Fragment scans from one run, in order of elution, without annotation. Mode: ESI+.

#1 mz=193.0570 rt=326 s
mz,intensity
108.9591,117
138.0335,77
150.8403,77
152.0272,72
160.9870,74
161.0359,797
161.1174,83
170.0401,999
179.0456,417
193.0584,206

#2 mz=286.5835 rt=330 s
mz,intensity
161.0365,78
175.0406,89
211.0732,49
213.0522,50
229.0843,342
257.0647,168
266.0704,871
273.0719,71
275.0762,999
284.0861,59

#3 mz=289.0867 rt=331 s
mz,intensity
161.0355,58
175.0381,77
213.0540,72
229.0861,356
251.0698,123
257.0648,277
266.0713,999
275.0755,899
276.0774,87
278.0812,69

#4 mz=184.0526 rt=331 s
mz,intensity
128.0606,102
143.0225,89
152.0316,99
158.0490,74
161.0366,999
170.0407,919
173.0457,112
179.0468,776
182.0484,74
184.0535,255

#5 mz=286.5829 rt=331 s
mz,intensity
161.0345,73
182.0954,57
229.0862,285
230.0869,92
248.0592,58
257.0644,166
266.0705,590
273.0713,129
275.0756,999
276.0719,58

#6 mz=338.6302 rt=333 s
mz,intensity
98.9744,137
116.9827,120
134.9959,105
140.0015,183
158.0117,281
176.0222,245
234.0929,250
256.0949,105
274.0881,101
337.1036,999

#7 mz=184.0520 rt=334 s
mz,intensity
152.0291,282
159.9684,319
161.0334,304
162.0081,165
163.9687,176
165.0696,169
170.0411,999
175.8886,169
179.0416,334
182.0520,518

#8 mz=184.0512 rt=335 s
mz,intensity
125.9940,88
129.0697,139
142.9875,99
155.0828,161
159.9692,265
161.0348,710
170.0403,999
179.0515,343
182.0507,222
184.0504,131

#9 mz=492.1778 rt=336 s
mz,intensity
229.0884,56
251.0684,160
264.0994,999
265.1008,199
269.0758,43
282.1098,275
283.1103,52
292.0905,47
489.2217,59
490.2236,41

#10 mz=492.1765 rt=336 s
mz,intensity
251.0668,137
252.0723,65
264.0974,999
265.1006,153
269.0820,122
282.1103,188
386.1140,61
402.2468,69
489.2239,291
490.2241,162

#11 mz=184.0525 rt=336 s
mz,intensity
105.0345,176
134.0225,122
141.9598,166
152.0283,240
161.0343,547
168.0580,150
170.0440,999
171.0690,118
179.0501,288
182.0512,189

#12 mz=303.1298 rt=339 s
mz,intensity
217.0954,428
229.0829,549
230.0892,353
244.0619,789
249.1148,428
258.0718,624
269.0691,353
287.0773,999
288.0831,353
301.1231,406

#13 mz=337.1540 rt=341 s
mz,intensity
86.0937,22
111.9879,29
159.1189,29
163.1515,22
195.0293,29
221.0883,22
229.0873,40
234.1046,32
312.9400,27
337.1538,999

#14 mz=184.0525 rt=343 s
mz,intensity
111.0107,153
128.0607,163
142.9768,153
152.9496,167
161.0355,392
170.0413,999
173.0448,335
174.9762,201
179.0466,488
182.0524,387

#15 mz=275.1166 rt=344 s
mz,intensity
200.0487,336
229.0865,999
231.0733,415
231.1093,435
234.0950,396
243.1053,386
257.9632,455
259.0948,613
265.0418,544
265.0874,445

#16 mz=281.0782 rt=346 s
mz,intensity
266.1501,5
281.0784,999

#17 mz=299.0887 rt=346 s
mz,intensity
229.0494,217
243.0605,123
259.0981,202
262.0344,105
274.0923,101
281.0798,999
289.0872,220
290.0805,107
296.0799,282
299.0875,262

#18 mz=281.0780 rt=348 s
mz,intensity
121.0281,7
168.0799,9
180.0802,7
181.0887,49
196.1102,20
210.1257,6
224.1060,6
266.1531,17
281.0782,999

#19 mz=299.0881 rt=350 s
mz,intensity
181.0835,630
182.0937,297
196.1126,701
201.0492,333
211.0595,303
213.0568,250
259.0932,553
281.0783,999
287.0789,434
296.0867,589

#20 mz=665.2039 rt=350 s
mz,intensity
196.1116,323
259.0934,250
296.0783,162
305.0852,450
351.0734,208
416.1216,999
425.1246,392
536.1612,657
536.6630,529
537.1631,226

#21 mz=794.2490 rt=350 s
mz,intensity
281.0778,999
282.0800,141
299.0883,302
300.0912,48
305.0865,63
416.1204,115
536.1600,146
536.6626,108
537.1651,46
539.1673,331

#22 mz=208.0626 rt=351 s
mz,intensity
143.9926,145
168.0786,161
176.0400,303
183.0810,164
185.0476,999
194.0511,544
194.1006,145
195.1032,155
197.0585,216
208.0632,343

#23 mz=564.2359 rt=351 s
mz,intensity
181.0894,96
196.1114,100
259.0956,266
266.1535,70
281.0787,303
299.0882,96
304.1543,132
306.1458,999
307.1496,199
324.1580,73

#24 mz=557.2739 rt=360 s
mz,intensity
95.0483,467
145.1020,194
195.1164,202
225.1614,205
327.1218,198
367.1884,999
368.1919,248
437.1937,284
455.2021,194
557.2712,377

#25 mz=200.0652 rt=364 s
mz,intensity
115.0547,113
145.0618,125
150.0341,120
158.0047,168
159.0377,285
168.0436,388
173.0576,295
176.9787,113
177.0485,999
186.0541,584

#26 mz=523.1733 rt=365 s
mz,intensity
265.0835,999
266.0873,147
281.0788,230
299.0883,53

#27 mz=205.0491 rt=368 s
mz,intensity
86.0667,27
120.0814,139
125.0004,28
134.0374,23
149.0582,37
149.0834,26
162.0289,32
163.0328,28
177.0538,227
205.0493,999

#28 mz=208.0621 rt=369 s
mz,intensity
84.9618,113
128.0614,111
167.0382,339
167.0718,84
176.0419,848
185.0461,999
185.1004,80
186.0521,120
194.0512,190
199.0546,171

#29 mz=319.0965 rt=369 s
mz,intensity
167.0370,83
205.0486,96
259.0959,322
278.0686,100
281.0773,447
287.0760,346
296.0813,867
299.0842,142
305.0855,999
317.1137,95

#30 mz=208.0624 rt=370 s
mz,intensity
125.9879,130
133.0408,147
148.0261,114
158.0336,122
167.0356,430
176.0435,727
184.9717,125
185.0464,999
194.0502,319
208.0610,585

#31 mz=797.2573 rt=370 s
mz,intensity
281.0780,999
282.0817,171
299.0882,243
300.0904,54
539.1671,374
540.1740,84

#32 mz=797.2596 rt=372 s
mz,intensity
259.1097,49
281.0767,999
282.0805,123
299.0888,279
326.1361,82
539.0889,58
539.1707,264
540.1691,90
565.2466,63
734.4970,44

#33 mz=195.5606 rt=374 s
mz,intensity
161.0352,465
164.0004,103
170.0412,999
174.9753,224
179.0438,434
182.0528,276
184.0526,279
185.0452,165
191.0569,214
193.0646,190

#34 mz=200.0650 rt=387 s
mz,intensity
152.0330,120
155.0868,241
158.9797,120
176.0154,142
176.0406,241
177.0486,999
177.2061,241
182.0742,135
186.0517,481
198.0629,215

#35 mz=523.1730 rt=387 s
mz,intensity
265.0847,431
266.0779,57
280.1318,83
281.0770,999
282.0816,193
283.0954,174
289.0922,115
299.0865,273
300.0846,60
392.1295,64

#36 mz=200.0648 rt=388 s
mz,intensity
151.9768,110
161.0439,116
168.0467,161
176.9766,167
177.0483,999
181.1101,119
185.0443,149
186.0560,462
196.0620,128
200.0669,420

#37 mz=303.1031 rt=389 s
mz,intensity
199.0800,156
217.0522,207
227.0739,258
229.0929,137
243.1039,172
274.0658,130
280.0880,732
281.0869,363
289.0916,999
290.0845,169

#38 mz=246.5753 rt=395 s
mz,intensity
131.0474,518
147.0467,174
175.0394,534
187.0434,151
189.0524,999
190.0575,170
226.0370,160
229.0900,200
234.0499,197
235.0694,203

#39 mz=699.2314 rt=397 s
mz,intensity
259.1696,48
324.1221,178
346.1034,862
347.1060,212
348.1118,49
354.1312,377
361.2324,108
376.1137,999
377.1172,138

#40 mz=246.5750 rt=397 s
mz,intensity
131.0523,316
132.0512,240
161.0618,303
175.0378,773
177.0549,276
187.0416,271
189.0540,999
219.0622,253
229.0864,434
235.0637,520

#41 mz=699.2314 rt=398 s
mz,intensity
213.0545,147
324.1236,936
325.1115,196
346.1034,568
347.1121,159
361.2365,454
365.1324,391
376.1133,999
377.1187,227
416.0972,166

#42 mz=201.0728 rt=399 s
mz,intensity
85.1019,76
149.0177,80
161.0371,70
169.0541,142
176.9785,127
178.0574,999
187.0613,429
192.0657,109
198.0970,72
199.0671,66

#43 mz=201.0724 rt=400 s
mz,intensity
103.9369,55
146.1777,60
148.0870,51
159.0420,86
176.9769,67
178.0577,999
187.0632,290
190.0699,148
192.0737,108
201.0738,249

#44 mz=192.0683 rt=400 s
mz,intensity
135.0497,88
140.0309,95
162.0372,73
169.0554,180
178.0571,999
178.1049,64
183.0621,66
187.0619,329
190.0654,613
192.0664,192

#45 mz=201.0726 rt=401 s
mz,intensity
159.0422,74
160.0469,96
169.0540,211
176.9787,71
178.0567,999
181.0621,93
187.0613,526
190.0597,66
192.0701,81
201.0730,450

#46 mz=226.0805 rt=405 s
mz,intensity
147.0417,200
156.0162,223
175.0392,999
185.0630,235
187.0367,546
189.0612,217
203.0713,259
214.0614,194
215.0744,253
224.0701,364

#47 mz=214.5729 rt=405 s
mz,intensity
85.0650,147
113.0938,95
141.0261,72
142.0792,87
154.0459,74
161.0323,82
175.0321,102
203.0621,538
212.0704,999
213.0685,134

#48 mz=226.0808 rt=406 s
mz,intensity
130.0011,181
131.0456,219
175.0414,426
185.0642,185
194.0636,312
203.0667,999
212.0703,885
215.0734,531
221.0759,358
224.0811,624

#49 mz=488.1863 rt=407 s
mz,intensity
313.1432,43
332.1188,131
341.1240,583
342.1255,51
343.1194,41
350.1280,434
351.1263,48
359.1290,38
387.1104,57
488.1862,999

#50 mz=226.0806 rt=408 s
mz,intensity
155.0861,244
159.0488,277
175.0380,847
184.9695,413
203.0663,668
211.0732,206
212.0701,999
213.0536,331
214.0601,538
224.0745,282

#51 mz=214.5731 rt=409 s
mz,intensity
85.0646,97
152.0318,210
184.1092,97
185.0549,217
191.0455,145
193.0553,339
194.0549,110
197.0428,94
203.0634,496
212.0700,999

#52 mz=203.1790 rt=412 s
mz,intensity
81.0675,79
119.0824,104
121.0667,95
135.1131,152
147.1164,104
175.1551,98
178.0551,101
187.0597,87
192.0348,81
203.1811,999

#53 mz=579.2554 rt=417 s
mz,intensity
141.0687,42
173.0567,30
321.1440,57
337.0994,38
349.1271,49
501.2296,30
535.2673,63
559.2823,55
577.2505,31
579.2542,999

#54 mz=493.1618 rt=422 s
mz,intensity
156.0728,82
184.0694,114
187.0395,92
191.0614,85
248.1554,85
251.0663,131
252.0895,99
265.0822,303
322.1006,97
493.1591,999

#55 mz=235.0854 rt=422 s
mz,intensity
175.0337,792
184.0186,136
184.0383,369
186.0239,109
203.0659,402
212.0636,224
215.0684,105
221.0729,133
233.0834,102
235.0850,999

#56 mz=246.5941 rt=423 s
mz,intensity
137.0235,242
155.0836,230
189.0536,999
190.0567,385
194.0262,273
200.0623,230
203.0730,317
205.0571,236
229.0731,335
234.0651,292

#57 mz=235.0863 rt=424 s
mz,intensity
152.0296,105
157.0292,107
166.0287,264
175.0336,708
184.0389,779
193.0404,139
194.0602,128
203.0669,999
212.0696,249
235.0862,672

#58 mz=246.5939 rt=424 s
mz,intensity
85.0695,207
131.0528,399
175.0364,202
189.0541,999
190.0599,226
206.0336,374
214.0531,394
224.0802,443
235.0835,285
241.0562,236

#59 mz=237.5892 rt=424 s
mz,intensity
166.0270,110
175.0342,999
184.0392,800
193.0435,265
194.0628,133
203.0660,717
212.0696,163
224.0803,149
226.0822,140
235.0865,572

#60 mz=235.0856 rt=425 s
mz,intensity
155.0837,264
166.0288,375
175.0350,999
184.0381,977
203.0406,202
203.0639,984
221.0719,213
224.0832,217
226.0772,239
235.0852,709

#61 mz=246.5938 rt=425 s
mz,intensity
131.0485,315
177.0520,256
189.0542,999
190.0603,256
203.0677,280
211.0765,207
215.0864,236
234.0664,221
235.0835,226
245.0871,561

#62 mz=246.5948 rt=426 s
mz,intensity
131.0518,275
149.1361,253
175.0317,405
186.0235,304
189.0526,999
193.0301,239
221.2762,297
222.9443,261
238.9541,377
239.9400,384

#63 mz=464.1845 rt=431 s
mz,intensity
171.1153,60
222.0906,146
240.0999,107
265.0802,546
360.1061,64
370.8849,64
408.8583,80
430.0206,65
461.1553,78
464.1842,999

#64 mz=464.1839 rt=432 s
mz,intensity
178.9861,122
222.0958,134
250.0502,118
265.0838,999
329.8813,138
332.8912,122
336.8898,122
338.0345,134
347.8927,150
464.1872,759

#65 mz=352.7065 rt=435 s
mz,intensity
177.0450,354
257.1537,309
314.1819,500
314.6833,590
323.1937,618
324.0844,999
325.2050,309
339.1105,318
344.2214,327
349.0621,318

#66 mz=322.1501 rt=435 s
mz,intensity
85.0626,298
219.1744,375
245.0437,390
265.0730,283
273.0749,269
281.0778,999
282.0789,375
294.0788,262
294.1704,262
301.1050,482

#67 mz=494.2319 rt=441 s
mz,intensity
213.0536,275
248.1414,115
260.1430,83
266.1522,167
421.1637,98
422.1783,126
436.1886,110
476.2234,363
477.2242,92
494.2315,999

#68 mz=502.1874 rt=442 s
mz,intensity
215.0557,86
242.2859,64
258.0752,521
259.0839,83
270.0724,64
286.0720,523
287.0746,123
288.0785,44
484.1776,80
502.1860,999

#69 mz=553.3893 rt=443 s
mz,intensity
119.0843,190
213.0544,297
239.0721,205
258.0767,346
270.0764,337
324.1215,999
433.3116,199
496.1384,771
497.1444,265
553.3942,747

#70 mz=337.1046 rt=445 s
mz,intensity
133.1063,94
177.0415,185
195.0482,110
295.1578,98
314.6804,130
315.1933,104
323.1918,106
323.6891,149
335.2525,229
337.1055,999

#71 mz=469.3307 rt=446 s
mz,intensity
147.1163,556
163.1467,424
229.0866,495
241.1570,386
242.2858,349
381.2809,438
411.2525,434
451.3154,608
455.1493,443
469.3369,999

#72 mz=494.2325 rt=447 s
mz,intensity
213.0553,144
233.1193,209
238.1613,313
248.1434,452
249.1446,214
266.1523,619
268.1673,163
476.2273,561
477.2401,200
494.2286,999

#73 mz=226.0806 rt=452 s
mz,intensity
112.9889,345
114.8442,327
139.9862,318
159.0416,355
175.0337,458
184.9672,299
187.0380,345
213.0572,607
214.0614,999
215.0765,308

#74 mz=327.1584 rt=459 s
mz,intensity
135.8288,158
159.0570,189
184.0512,170
217.0525,228
239.0679,201
240.0732,147
241.0543,193
271.0981,158
284.1445,204
327.1613,999

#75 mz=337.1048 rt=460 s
mz,intensity
83.0870,129
163.1100,119
219.1774,105
256.1032,112
270.0918,129
288.8882,129
293.1242,105
315.1800,157
327.1224,115
337.1013,999

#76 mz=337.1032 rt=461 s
mz,intensity
93.0711,109
107.0837,99
248.0659,93
255.1505,96
290.1066,115
296.9090,109
305.0584,112
315.1762,143
335.2595,105
337.1049,999

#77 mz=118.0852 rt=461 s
mz,intensity
116.9695,36
118.0850,999
118.1217,61

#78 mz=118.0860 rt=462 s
mz,intensity
74.9533,57
118.0853,999

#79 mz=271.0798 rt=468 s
mz,intensity
155.0816,95
163.0386,69
210.0609,90
225.0953,139
226.9671,72
233.0669,92
262.0730,282
263.0612,85
269.2398,72
271.0804,999

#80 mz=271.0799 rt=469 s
mz,intensity
161.0342,178
168.0383,139
228.9213,130
229.0662,113
230.0958,178
233.9048,113
251.1530,117
258.0713,126
262.0762,426
271.0809,999

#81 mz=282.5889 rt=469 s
mz,intensity
210.0676,87
211.0771,43
262.0775,382
271.0803,999
272.0937,42
280.0863,254
281.0721,59

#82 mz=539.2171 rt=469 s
mz,intensity
218.0967,68
234.1247,59
244.0603,491
250.1573,142
272.0554,999
273.0570,205
274.0702,148
521.2048,144
522.2100,89
539.2155,455

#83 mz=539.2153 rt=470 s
mz,intensity
234.1268,79
244.0597,400
250.1579,128
272.0550,999
273.0583,146
274.0706,106
481.1782,72
521.2050,239
522.2061,84
539.2178,753

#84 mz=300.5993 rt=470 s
mz,intensity
168.0435,127
175.0409,130
210.0691,103
230.0511,85
231.1036,130
262.0779,130
271.0836,320
279.7169,80
280.0874,286
289.0927,999

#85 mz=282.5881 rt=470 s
mz,intensity
125.0934,117
181.0963,135
186.0488,117
202.0822,113
262.0723,124
269.9222,251
271.0307,156
271.0800,999
272.0761,152
281.0818,298

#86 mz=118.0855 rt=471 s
mz,intensity
118.0634,55
118.0854,999
118.1215,145

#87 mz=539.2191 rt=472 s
mz,intensity
184.0716,76
244.0607,345
245.0603,65
250.1603,201
272.0544,999
273.0570,192
274.0701,127
521.2006,271
522.2195,72
539.2178,454

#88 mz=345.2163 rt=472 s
mz,intensity
120.9633,402
186.0775,319
233.0921,999
245.1352,391
279.0352,381
291.0926,340
298.1442,391
304.0984,453
315.6809,453
326.1904,340

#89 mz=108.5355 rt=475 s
mz,intensity
86.0108,888
87.0039,888
95.0308,444
96.0077,999

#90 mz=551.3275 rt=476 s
mz,intensity
182.0964,183
195.1005,103
198.1272,260
200.1100,119
212.1047,174
250.1577,190
268.1695,999
269.1736,143
533.3087,219
551.3271,142

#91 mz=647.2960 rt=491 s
mz,intensity
321.1440,310
322.1450,76
345.2431,56
346.2416,70
349.1396,999
350.1391,144
351.1455,73

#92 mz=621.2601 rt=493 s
mz,intensity
252.1378,95
282.1441,68
284.0544,78
310.0729,92
338.1024,474
339.1067,91
340.1167,336
390.0960,70
420.1438,112
621.2610,999

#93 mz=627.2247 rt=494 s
mz,intensity
232.0975,56
247.0863,85
248.0945,430
249.0955,71
289.1194,999
290.1259,279
291.1259,61
338.1035,60
624.2790,63
627.2154,73

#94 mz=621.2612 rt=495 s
mz,intensity
248.0933,130
267.0571,120
310.1066,407
321.1450,137
325.0953,188
338.1034,668
339.1056,178
340.1178,443
420.1389,350
621.2613,999

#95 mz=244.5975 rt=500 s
mz,intensity
153.0380,207
173.0409,104
182.0410,471
189.0537,229
191.0469,352
201.0678,248
210.0720,999
219.0793,455
233.0883,104
242.0925,326

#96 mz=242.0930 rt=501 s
mz,intensity
107.0883,315
139.0226,260
148.0473,230
182.0365,470
189.0536,599
191.0445,230
195.0527,275
201.0563,330
203.1840,255
210.0702,999

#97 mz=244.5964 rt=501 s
mz,intensity
131.0492,202
175.0393,187
182.0405,636
189.0533,491
191.0440,192
201.0616,301
210.0734,999
219.0791,408
222.0839,247
233.0902,251

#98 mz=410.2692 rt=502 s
mz,intensity
121.0280,222
121.1002,36
164.0667,145
165.0737,43
180.0648,675
181.0714,73
248.1309,47
349.1370,38
405.1212,33
410.2703,999

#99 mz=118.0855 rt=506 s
mz,intensity
117.0600,129
118.0852,999

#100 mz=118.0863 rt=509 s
mz,intensity
116.9736,102
117.0674,80
117.9583,96
117.9781,69
118.0862,999
118.1129,63

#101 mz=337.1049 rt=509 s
mz,intensity
84.9585,74
173.1309,96
177.0443,132
290.8944,148
292.8978,77
311.9765,80
315.1048,110
317.3926,88
328.9156,82
337.1047,999

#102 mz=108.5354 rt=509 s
mz,intensity
77.9969,76
81.9370,56
86.5062,102
98.5120,999
105.0138,85

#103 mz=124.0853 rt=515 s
mz,intensity
84.9574,201
115.9546,90
124.0867,999

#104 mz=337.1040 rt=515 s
mz,intensity
222.1956,136
237.0738,140
266.8818,127
292.9070,123
297.8734,127
303.0591,185
306.2785,123
327.3190,160
335.1724,132
337.1009,999

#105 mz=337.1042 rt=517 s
mz,intensity
110.1046,64
194.9087,71
223.0847,82
229.0846,137
230.0949,78
267.0478,75
295.1802,108
317.2418,66
335.2573,203
337.1040,999

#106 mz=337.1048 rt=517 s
mz,intensity
128.9805,106
201.1698,106
203.1707,106
276.1339,113
294.1299,110
304.1205,106
306.1031,119
324.1030,100
335.2578,126
337.1052,999

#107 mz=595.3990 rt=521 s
mz,intensity
133.0992,102
152.9486,91
171.1141,114
266.1497,87
313.1416,248
337.1001,176
338.1061,97
493.3261,197
537.3959,329
595.3976,999

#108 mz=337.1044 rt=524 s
mz,intensity
133.0987,244
149.1346,267
159.0303,225
169.2189,225
195.0553,235
197.0492,192
209.1045,235
267.1736,216
305.1819,211
337.1020,999

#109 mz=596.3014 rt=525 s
mz,intensity
83.0512,164
181.0875,485
196.1101,999
209.1166,249
266.1538,510
284.1636,550
313.1440,666
537.3926,218
538.3940,191
596.3022,663

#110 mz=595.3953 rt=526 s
mz,intensity
181.0896,258
196.1123,370
224.1051,155
238.1652,135
266.1545,399
284.1603,134
313.1413,329
537.3979,228
573.3131,287
595.3987,999

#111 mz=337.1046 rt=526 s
mz,intensity
105.0708,87
174.0333,87
177.0453,93
202.1695,111
258.0679,111
277.9557,99
300.8934,102
305.1772,163
305.6744,128
337.1035,999

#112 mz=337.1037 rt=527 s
mz,intensity
119.0802,102
133.0961,199
203.9952,99
222.0340,157
305.1828,118
315.6776,118
316.1665,157
318.9843,102
335.1467,102
337.1055,999

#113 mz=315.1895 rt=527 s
mz,intensity
128.0539,197
149.0604,720
159.0324,197
161.1262,245
215.0346,230
255.1508,207
257.0817,341
305.1841,250
313.1418,999
315.1859,303

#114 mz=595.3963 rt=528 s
mz,intensity
83.0475,51
135.0777,47
159.1196,54
266.1614,67
363.2773,47
415.2554,59
493.3320,121
537.3947,199
573.3107,135
595.3981,999

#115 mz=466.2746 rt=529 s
mz,intensity
194.0964,150
220.1136,137
234.1271,157
235.1347,272
250.1587,923
251.1613,194
316.2074,78
339.2905,95
419.1848,99
466.2752,999

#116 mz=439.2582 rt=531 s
mz,intensity
397.2026,79
400.1715,77
403.1862,124
409.1844,999
409.6889,435
410.1866,86
418.1883,279
418.6925,202
420.6929,93
421.1949,52

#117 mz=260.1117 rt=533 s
mz,intensity
189.0540,304
201.0546,323
205.0457,354
217.0460,329
227.0714,428
228.0951,684
229.0487,999
229.0907,338
249.1039,399
258.1100,495

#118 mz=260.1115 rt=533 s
mz,intensity
189.0549,212
205.0496,214
217.0459,186
227.0692,282
228.0733,176
228.0937,139
229.0488,999
237.0970,195
244.0753,104
258.1111,150

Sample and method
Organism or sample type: Citrus sinensis
Instrument: maXis 4G
Preparation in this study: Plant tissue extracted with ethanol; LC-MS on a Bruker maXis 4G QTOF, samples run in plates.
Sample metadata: strain: Hamlin; health: Sick; material: Roots; hlb disease rating: 3.5; genotype: rootstock: Swingle
Title: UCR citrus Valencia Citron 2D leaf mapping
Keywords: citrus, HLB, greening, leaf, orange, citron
